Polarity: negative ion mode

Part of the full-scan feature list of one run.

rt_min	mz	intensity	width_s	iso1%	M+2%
10.47	173.871	2.0e1	3	-	-
10.48	721.371	3.7e1	10	-	-
10.48	206.979	2.4e1	6	-	-
10.48	200.864	1.1e1	3	-	-
10.48	123.901	5.1e0	9	-	-
10.49	217.858	1.2e1	6	-	-
10.49	199.861	1.4e1	5	-	-
10.49	187.982	8.1e0	6	-	-
10.49	171.874	7.7e0	3	-	-
10.50	675.361	5.4e1	9	-	-
10.50	145.934	2.3e1	9	-	-
10.50	174.871	1.9e1	8	-	-
10.51	143.993	7.0e0	7	-	-
10.52	114.939	2.3e1	8	-	-
10.52	146.939	2.3e1	16	-	-
10.53	134.994	1.3e1	5	-	-
10.53	127.872	6.1e0	4	-	-
10.55	145.932	1.9e1	6	-	-
10.55	469.794	6.7e0	4	-	-
10.56	199.856	2.0e1	10	-	-
10.56	118.928	1.2e1	8	-	-
10.57	101.939	1.9e1	12	-	-
10.57	200.859	1.5e1	4	-	-
10.57	190.927	1.1e1	3	-	-
10.57	142.942	7.1e0	3	-	-
10.57	134.988	6.1e0	4	-	-
10.59	118.991	1.5e1	2	-	-
10.59	112.987	9.1e0	13	-	-
10.60	187.856	1.0e1	4	-	-
10.60	104.930	6.2e0	9	-	-
10.60	287.783	1.2e1	6	-	-
10.61	218.983	8.1e0	3	-	-
10.63	134.993	1.1e1	6	-	-
10.64	146.944	2.4e1	4	-	-
10.64	418.974	2.1e1	4	-	-
10.65	118.929	1.6e1	3	-	-
10.65	178.984	1.4e1	10	-	-
10.65	217.868	1.1e1	8	-	-
10.65	112.992	1.0e1	5	-	-
10.67	173.877	2.1e1	5	-	-
10.67	200.854	9.1e0	3	-	-
10.68	162.982	1.3e1	4	-	-
10.68	188.864	6.6e0	5	-	-
10.70	216.862	1.0e1	4	-	-
10.71	103.923	1.2e1	4	-	-
10.71	118.996	7.1e0	3	-	-
10.71	162.986	1.6e1	4	-	-
10.72	127.872	6.1e0	5	-	-
10.73	218.875	1.3e1	3	-	-
10.74	206.976	3.3e1	4	-	-
10.74	184.868	7.1e0	4	-	-
10.74	127.932	6.1e0	5	-	-
10.75	206.979	2.5e1	10	-	-
10.75	101.939	2.0e1	13	-	-
10.75	262.872	1.3e1	3	-	-
10.76	173.881	1.4e1	4	-	-
10.76	352.861	9.1e0	7	-	-
10.76	113.927	8.1e0	5	-	-
10.77	114.937	2.2e1	16	-	-
10.78	118.929	1.7e1	3	-	-
10.78	103.926	1.5e1	5	-	-
10.78	112.987	1.0e1	5	-	-
10.79	162.985	1.6e1	5	-	-
10.80	173.873	1.7e1	7	-	-
10.82	117.931	4.0e1	41	-	-
10.83	418.979	2.7e1	10	-	-
10.83	183.018	1.2e1	5	-	-
10.83	112.990	1.0e1	4	-	-
10.83	126.936	7.1e0	4	-	-
10.84	199.860	2.1e1	3	-	-
10.85	262.868	1.0e1	4	-	-
10.87	206.976	2.6e1	3	-	-
10.87	216.863	1.6e1	3	-	-
10.87	218.873	1.1e1	5	-	-
10.88	145.929	1.3e1	5	-	-
10.88	127.879	5.5e0	5	-	-
10.90	206.980	2.5e1	6	-	-
10.91	178.984	1.2e1	4	-	-
10.91	110.948	8.1e0	3	-	-
10.92	183.021	1.7e1	3	-	-
10.92	101.943	1.5e1	4	-	-
10.92	118.995	1.0e1	10	-	-
10.93	125.932	3.6e1	17	-	-
10.93	118.933	1.2e1	4	-	-
10.93	485.285	9.1e0	6	-	-
10.93	172.869	1.5e1	6	-	-
10.93	126.932	9.1e0	5	-	-
10.94	173.868	1.9e1	5	-	-
10.94	134.894	1.9e1	4	-	-
10.95	206.974	2.8e1	4	-	-
10.97	103.919	1.3e1	5	-	-
10.97	154.942	8.1e0	4	-	-
10.98	200.865	1.5e1	2	-	-
10.98	134.898	2.1e1	3	-	-
10.98	262.861	1.2e1	3	-	-
10.98	216.858	1.1e1	5	-	-
10.98	352.865	6.1e0	5	-	-
10.99	114.934	1.4e1	5	-	-
10.99	112.987	1.1e1	5	-	-
11.00	144.926	4.4e1	45	-	-
11.00	218.874	1.1e1	6	-	-
11.00	113.932	6.1e0	4	-	-
11.01	103.924	1.2e1	2	-	-
11.02	206.976	2.5e1	4	-	-
11.02	187.855	1.1e1	7	-	-
11.03	134.894	2.1e1	4	-	-
11.03	118.933	1.7e1	9	-	-
11.03	163.905	7.1e0	3	-	-
11.04	206.980	1.9e1	3	-	-
11.05	125.934	3.8e1	7	-	-
11.06	216.860	1.7e1	5	-	-
11.07	103.922	1.6e1	10	-	-
11.08	134.899	1.9e1	5	-	-
11.09	173.878	1.7e1	4	-	-
11.09	190.932	1.0e1	7	-	-
11.09	685.502	6.1e0	3	-	-
11.10	206.975	2.4e1	7	-	-
11.10	178.985	1.1e1	5	-	-
11.10	126.935	5.1e0	5	-	-
11.12	297.158	1.2e1	6	-	-
11.12	188.862	9.7e0	6	-	-
11.13	135.905	9.3e0	6	-	-
11.13	125.880	8.1e0	8	-	-
11.14	272.798	2.0e1	4	-	-
11.15	101.938	1.5e1	6	-	-
11.15	171.877	1.0e1	8	-	-
11.15	172.866	1.6e1	6	-	-
11.16	114.936	2.0e1	5	-	-
11.17	146.937	1.6e1	3	-	-
11.17	171.872	1.0e1	6	-	-
11.17	112.990	9.3e0	7	-	-
11.18	174.877	2.1e1	5	-	-
11.20	118.931	1.1e1	6	-	-
11.20	118.997	7.1e0	5	-	-
11.21	129.939	7.1e0	6	-	-
11.22	178.982	1.5e1	3	-	-
11.23	137.011	3.6e1	47	-	-
11.24	145.932	2.4e1	17	-	-
11.25	117.931	4.6e1	22	-	-
11.25	162.983	1.4e1	3	-	-
11.25	112.942	6.1e0	3	-	-
11.26	206.974	2.4e1	9	-	-
11.26	217.862	1.4e1	4	-	-
11.26	104.934	6.1e0	4	-	-
11.27	297.160	1.8e1	5	-	-
11.27	113.927	6.1e0	4	-	-
11.28	178.986	7.4e0	7	-	-
11.29	102.948	3.3e1	10	-	-
11.30	200.866	1.3e1	4	-	-
11.31	178.981	1.1e1	4	-	-
11.32	114.940	2.3e1	3	-	-
11.33	134.990	1.3e1	13	-	-
11.34	162.985	1.3e1	6	-	-
11.34	262.868	1.2e1	5	-	-
11.36	173.877	1.9e1	4	-	-
11.36	621.445	1.3e1	5	-	-
11.36	126.934	5.1e0	6	-	-
11.37	114.937	1.8e1	2	-	-
11.37	168.988	6.8e0	4	-	-
11.38	200.861	1.5e1	5	-	-
11.38	183.018	1.3e1	5	-	-
11.39	216.860	1.2e1	4	-	-
11.39	135.904	7.2e0	3	-	-
11.39	217.857	7.1e0	8	-	-
11.40	200.871	1.1e1	4	-	-
11.41	103.920	1.4e1	2	-	-
11.42	134.897	1.9e1	15	-	-
11.42	505.264	1.4e1	7	-	-
11.42	145.931	1.7e1	6	-	-
11.44	113.931	1.1e1	11	-	-
11.46	146.938	1.9e1	12	-	-
11.46	485.282	1.6e1	3	-	-
11.46	172.863	1.4e1	4	-	-
11.46	190.932	7.7e0	6	-	-
11.48	178.983	1.2e1	4	-	-
11.48	162.989	1.7e1	7	-	-
11.50	297.157	2.4e1	5	-	-
11.50	174.873	2.0e1	4	-	-
11.51	265.151	3.8e1	8	-	-
11.51	173.872	1.9e1	5	-	-
11.52	217.861	1.3e1	8	-	-
11.53	174.878	1.8e1	5	-	-
11.53	216.862	1.6e1	6	-	-
11.53	559.307	7.1e0	5	-	-
11.54	103.924	1.6e1	16	-	-
11.54	136.897	1.1e1	3	-	-
11.54	621.457	1.0e1	6	-	-
11.54	125.877	8.3e0	5	-	-
11.55	125.935	3.5e1	5	-	-
11.56	102.952	2.8e1	4	-	-
11.57	117.931	4.4e1	24	-	-
11.57	146.937	1.7e1	11	-	-
11.60	112.991	9.5e0	7	-	-
11.60	171.935	8.1e0	7	-	-
11.60	119.003	5.1e0	4	-	-
11.61	134.991	1.2e1	4	-	-
11.62	405.269	1.1e1	5	-	-
11.64	265.157	2.9e1	7	-	-
11.64	114.937	2.2e1	5	-	-
11.64	162.980	1.4e1	5	-	-
